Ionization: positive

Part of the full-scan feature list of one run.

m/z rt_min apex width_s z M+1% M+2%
816.179 1.45 4.4e1 5 - - -
162.021 1.46 1.4e2 9 1 10 -
251.066 1.47 1.6e2 9 1 14 -
291.064 1.47 4.7e1 8 - - -
308.360 1.48 3.7e1 4 - - -
308.592 1.49 1.4e2 5 - - -
721.039 1.49 9.3e1 8 1 37 -
1640.329 1.49 5.9e1 5 1 67 -
978.196 1.49 5.0e1 6 - - -
668.111 1.49 4.6e1 4 - - -
340.078 1.50 1.3e2 9 - - -
1080.073 1.50 1.0e2 6 1 57 50
311.094 1.50 8.3e1 8 - - -
1079.073 1.50 8.1e1 5 - - -
1371.194 1.50 6.1e1 4 1 48 46
667.119 1.51 1.1e2 7 - - -
665.098 1.53 5.6e1 4 - - -
542.063 1.53 4.3e1 5 - - -
1102.073 1.53 3.9e1 5 - - -
1023.141 1.54 1.5e2 5 1 43 33
413.957 1.56 7.0e1 16 - - -
810.954 1.56 4.5e1 4 - - -
362.970 1.56 4.3e1 6 - - -
693.034 1.58 1.4e2 12 - - -
663.074 1.59 1.2e2 11 - - -
320.035 1.59 7.9e1 11 - - -
692.028 1.60 8.0e1 11 - - -
1022.108 1.60 5.5e1 7 - - -
918.188 1.61 4.8e1 7 1 50 -
287.968 1.62 1.5e2 10 - - -
397.993 1.62 1.3e2 11 1 16 20
320.038 1.62 9.4e1 4 - - -
302.064 1.62 5.2e1 12 - - -
810.950 1.62 4.1e1 8 - - -
661.090 1.62 5.8e1 2 - - -
567.044 1.62 5.3e1 6 - - -
145.049 1.62 4.9e1 11 - - -
721.073 1.62 4.7e1 4 - - -
559.157 1.62 4.2e1 5 1 32 -
1078.112 1.62 3.9e1 5 - - -
119.035 1.63 1.3e2 9 - - -
576.010 1.63 1.1e2 9 - - -
998.146 1.63 1.0e2 5 1 45 38
757.032 1.63 9.4e1 6 1 25 -
720.083 1.63 4.7e1 5 - - -
1116.049 1.63 4.0e1 7 1 50 -
120.028 1.64 1.0e2 9 - - -
695.027 1.64 5.6e1 5 - - -
694.035 1.64 5.4e1 11 - - -
1051.072 1.64 4.3e1 9 - - -
1036.093 1.64 4.2e1 4 - - -
362.035 1.65 4.8e1 5 - - -
664.073 1.67 3.8e1 3 - - -
415.958 1.67 4.6e1 10 - - -
304.040 1.69 8.3e1 20 - - -
334.995 1.69 4.5e1 8 - - -
228.964 1.73 4.6e1 4 - - -
256.125 1.74 5.6e1 2 - - -
175.116 1.74 3.7e1 20 - - -
308.087 1.78 9.7e1 11 - - -
130.968 1.80 3.8e1 8 - - -
270.093 1.82 7.2e1 4 - - -
124.038 1.82 4.5e1 5 - - -
322.100 1.85 4.2e1 5 - - -
408.102 1.86 4.5e1 7 - - -
424.086 1.86 4.1e1 5 - - -
349.085 1.88 5.7e1 3 - - -
312.125 1.89 1.5e2 2 - - -
482.101 1.89 1.1e2 4 - - -
972.191 1.89 7.5e1 2 - - -
666.069 1.89 7.0e1 3 - - -
346.053 1.89 5.2e1 4 - - -
355.073 1.89 1.6e2 2 1 15 -
538.122 1.89 9.9e1 4 1 38 -
241.152 1.89 7.8e1 18 - - -
485.121 1.89 4.4e1 5 - - -
147.043 1.89 4.3e1 5 - - -
136.074 1.90 1.1e2 5 - - -
298.566 1.90 5.7e1 5 - - -
123.043 1.90 4.7e1 4 - - -
328.124 1.91 5.7e1 5 - - -
113.023 1.91 4.8e1 5 - - -
247.122 1.92 5.2e1 3 - - -
332.131 1.93 1.4e2 5 - - -
170.043 1.94 7.3e1 5 - - -
414.161 1.96 6.8e1 3 - - -
176.037 1.98 9.0e1 6 - - -
265.082 1.98 4.2e1 5 - - -
138.091 2.01 1.1e2 6 - - -
412.155 2.01 1.0e2 4 1 21 -
613.169 2.01 4.6e1 6 - - -
186.954 2.01 4.1e1 9 - - -
473.209 2.03 1.1e2 4 1 29 -
130.966 2.03 5.8e1 19 - - -
143.034 2.03 5.2e1 4 - - -
164.073 2.04 9.2e1 4 - - -
116.069 2.04 6.9e1 4 - - -
148.051 2.04 4.8e1 4 - - -
152.056 2.05 5.3e1 4 - - -
180.067 2.05 4.2e1 4 - - -
